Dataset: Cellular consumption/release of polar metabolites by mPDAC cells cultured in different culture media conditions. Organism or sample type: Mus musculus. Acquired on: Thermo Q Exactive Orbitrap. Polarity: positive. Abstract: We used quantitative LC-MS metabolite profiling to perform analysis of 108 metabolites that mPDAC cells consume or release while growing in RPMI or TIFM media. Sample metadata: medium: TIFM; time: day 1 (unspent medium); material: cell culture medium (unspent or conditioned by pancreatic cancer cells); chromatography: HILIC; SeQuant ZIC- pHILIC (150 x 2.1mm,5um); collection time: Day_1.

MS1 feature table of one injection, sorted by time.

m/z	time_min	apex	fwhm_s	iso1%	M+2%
107.050	5.42	1.4e5	17	-	-
245.078	5.42	1.4e5	14	-	-
250.043	5.42	1.3e5	12	-	-
268.105	5.42	9.5e4	20	-	-
148.076	5.42	9.1e4	13	-	-
548.299	5.42	8.6e4	14	-	-
437.019	5.42	8.4e4	10	-	-
98.833	5.42	5.4e4	8	-	-
117.451	5.42	5.2e4	7	-	-
255.208	5.42	5.2e4	20	-	-
113.242	5.42	5.1e4	10	-	-
98.821	5.42	5.1e4	10	-	-
115.618	5.42	5.0e4	17	-	-
135.339	5.42	4.3e4	11	-	-
377.175	5.44	4.7e5	12	-	-
118.065	5.44	3.9e5	17	-	-
103.054	5.44	3.7e5	10	-	-
131.092	5.44	2.7e5	14	-	-
503.422	5.44	2.4e5	18	-	-
185.129	5.44	1.8e5	57	-	-
214.100	5.44	1.6e5	19	-	-
315.159	5.44	1.6e5	14	-	-
129.103	5.44	1.4e5	24	-	-
146.118	5.44	1.4e5	17	-	-
865.321	5.44	1.3e5	19	-	-
331.166	5.44	1.2e5	11	-	-
383.219	5.44	1.1e5	42	-	-
662.497	5.44	1.1e5	5	-	-
120.086	5.44	8.9e4	12	-	-
753.796	5.44	8.5e4	18	-	-
188.129	5.44	7.8e4	28	-	-
79.054	5.44	7.8e4	16	-	-
469.806	5.44	7.2e4	8	-	-
174.077	5.44	6.9e4	22	-	-
174.150	5.44	6.6e4	10	-	-
139.018	5.44	6.4e4	13	-	-
168.150	5.44	6.1e4	17	-	-
478.148	5.44	5.6e4	10	-	-
82.284	5.44	4.5e4	8	-	-
102.385	5.44	4.2e4	10	-	-
404.219	5.46	8.8e5	17	26	8
190.087	5.46	7.3e5	16	13	-
167.084	5.46	6.5e5	13	-	-
131.050	5.46	5.9e5	17	-	-
144.081	5.46	3.6e5	17	-	-
174.113	5.46	1.9e5	19	-	-
257.150	5.46	1.9e5	70	-	-
212.106	5.46	1.4e5	12	-	-
158.082	5.46	1.1e5	32	-	-
171.077	5.46	1.1e5	18	-	-
798.694	5.46	1.0e5	5	-	-
586.861	5.46	8.3e4	10	-	-
469.815	5.46	8.1e4	23	-	-
204.107	5.46	7.8e4	17	-	-
225.124	5.46	7.4e4	26	-	-
208.139	5.46	6.8e4	18	-	-
256.176	5.46	6.3e4	23	-	-
476.103	5.46	6.1e4	13	-	-
75.486	5.46	4.7e4	6	-	-
164.137	5.46	4.5e4	16	-	-
214.092	5.48	8.5e5	17	11	-
128.108	5.48	5.1e5	17	-	-
132.066	5.48	4.5e5	16	-	-
77.039	5.48	2.0e5	6	-	-
158.118	5.48	1.8e5	18	-	-
244.064	5.48	1.6e5	20	-	-
262.145	5.48	1.3e5	32	-	-
168.069	5.48	1.2e5	28	-	-
371.033	5.48	1.2e5	17	-	-
135.076	5.48	1.1e5	16	-	-
449.011	5.48	9.0e4	12	-	-
350.419	5.48	8.6e4	8	-	-
283.166	5.48	7.8e4	16	-	-
142.123	5.48	7.6e4	11	-	-
264.160	5.48	6.4e4	30	-	-
386.327	5.48	6.3e4	18	-	-
800.711	5.48	6.0e4	10	-	-
121.251	5.48	6.0e4	12	-	-
74.242	5.48	4.3e4	10	-	-
166.077	5.50	5.4e5	12	10	-
137.083	5.50	2.0e5	17	-	-
166.116	5.50	1.9e5	7	-	-
553.827	5.50	1.3e5	8	-	-
504.426	5.50	1.1e5	17	-	-
828.734	5.50	1.0e5	13	-	-
189.124	5.50	9.4e4	22	-	-
180.102	5.50	9.3e4	25	-	-
199.170	5.50	9.2e4	13	-	-
459.286	5.50	8.9e4	10	-	-
104.062	5.50	8.9e4	12	-	-
247.141	5.50	8.9e4	14	-	-
136.097	5.50	8.4e4	12	-	-
350.327	5.50	7.8e4	16	-	-
512.417	5.50	6.7e4	30	-	-
186.113	5.50	5.9e4	17	-	-
121.901	5.50	5.7e4	11	-	-
551.408	5.50	5.1e4	6	-	-
234.078	5.52	6.2e5	19	10	-
149.060	5.52	5.2e5	17	-	-
289.041	5.52	2.4e5	22	-	-
237.137	5.52	1.9e5	18	-	-
159.505	5.52	1.9e5	12	-	-
454.121	5.52	1.6e5	13	-	-
306.182	5.52	1.1e5	29	-	-
330.203	5.52	6.8e4	23	-	-
314.180	5.52	5.8e4	13	-	-
151.087	5.52	4.5e4	18	-	-
355.369	5.54	4.3e5	75	-	-
199.145	5.54	1.0e5	45	-	-
166.114	5.54	1.0e5	5	-	-
166.119	5.54	9.4e4	14	-	-
172.153	5.54	6.1e4	25	-	-
388.343	5.54	5.5e4	12	-	-
138.092	5.54	5.3e4	12	-	-
278.249	5.54	5.2e4	19	-	-
701.631	5.54	5.1e4	6	-	-
284.128	5.54	4.9e4	12	-	-
155.107	5.56	1.2e5	33	-	-
142.134	5.56	9.4e4	32	-	-
250.052	5.56	8.0e4	11	-	-
263.136	5.56	7.4e4	14	-	-
662.518	5.56	6.4e4	20	-	-
182.118	5.56	6.1e4	5	-	-
395.278	5.56	5.5e4	8	-	-
215.103	5.56	4.8e4	13	-	-
183.114	5.56	4.8e4	7	-	-
165.076	5.58	3.6e5	16	-	-
261.122	5.58	3.2e5	28	-	-
192.143	5.58	1.4e5	18	-	-
166.117	5.58	1.3e5	8	-	-
390.322	5.58	6.9e4	12	-	-
246.171	5.58	5.9e4	14	-	-
681.484	5.58	5.3e4	10	-	-
167.101	5.58	5.3e4	13	-	-
354.190	5.58	5.2e4	10	-	-
206.176	5.58	4.6e4	10	-	-
145.118	5.60	2.3e5	18	-	-
354.337	5.60	1.8e5	20	-	-
138.049	5.60	1.6e5	5	-	-
164.067	5.60	1.0e5	90	-	-
176.093	5.60	8.5e4	30	-	-
123.041	5.60	5.0e4	10	-	-
250.888	5.60	4.8e4	5	-	-
210.127	5.60	4.2e4	8	-	-
146.082	5.62	9.3e4	17	-	-
362.291	5.62	7.3e4	12	-	-
364.343	5.62	6.7e4	8	-	-
173.093	5.62	6.6e4	11	-	-
244.119	5.62	6.1e4	22	-	-
309.145	5.62	5.8e4	6	-	-
354.286	5.62	5.7e4	13	-	-
304.212	5.64	4.7e5	20	18	-
189.074	5.64	4.3e5	13	-	-
187.058	5.64	1.4e5	20	-	-
151.097	5.64	8.0e4	25	-	-
315.167	5.64	5.5e4	11	-	-
184.118	5.66	1.2e5	11	-	-
177.124	5.66	1.1e5	16	-	-
212.128	5.66	8.2e4	12	-	-
147.081	5.66	7.8e4	18	-	-
233.112	5.68	2.4e5	12	-	-
135.067	5.68	1.2e5	16	-	-
139.098	5.68	8.1e4	25	-	-
157.170	5.68	6.1e4	26	-	-
310.238	5.68	5.3e4	13	-	-
256.228	5.68	4.0e4	5	-	-
139.018	5.70	7.1e4	10	-	-
142.087	5.70	7.0e4	30	-	-
496.422	5.70	6.7e4	8	-	-
266.183	5.70	6.4e4	7	-	-
163.076	5.70	5.8e4	29	-	-
211.130	5.72	6.7e5	19	-	-
74.097	5.72	6.4e5	26	-	-
213.124	5.72	8.1e4	32	-	-
185.093	5.74	2.7e5	35	-	-
145.098	5.74	1.7e5	29	-	-
159.507	5.74	1.7e5	7	-	-
156.077	5.74	1.5e5	24	-	-
125.091	5.74	7.5e4	7	-	-
74.852	5.74	5.7e4	5	-	-
274.142	5.76	4.4e5	20	-	-
223.157	5.76	2.1e5	8	-	-
638.034	5.76	1.9e5	8	-	-
400.888	5.76	1.4e5	14	-	-
294.155	5.76	1.1e5	20	-	-
146.713	5.76	7.9e4	7	-	-
213.160	5.76	7.0e4	18	-	-
307.142	5.78	2.6e5	16	-	-
286.125	5.78	1.7e5	8	-	-
346.091	5.80	9.5e5	25	12	-
104.107	5.80	3.0e5	7	-	-
662.509	5.80	2.0e5	5	-	-
320.109	5.80	1.1e5	8	-	-
74.229	5.80	1.0e5	5	-	-
137.058	5.82	6.9e5	19	-	-
137.088	5.82	2.6e5	6	-	-
384.323	5.82	2.1e5	142	-	-
188.445	5.82	1.2e5	6	-	-
341.158	5.82	8.7e4	11	-	-
189.089	5.84	2.5e5	13	-	-
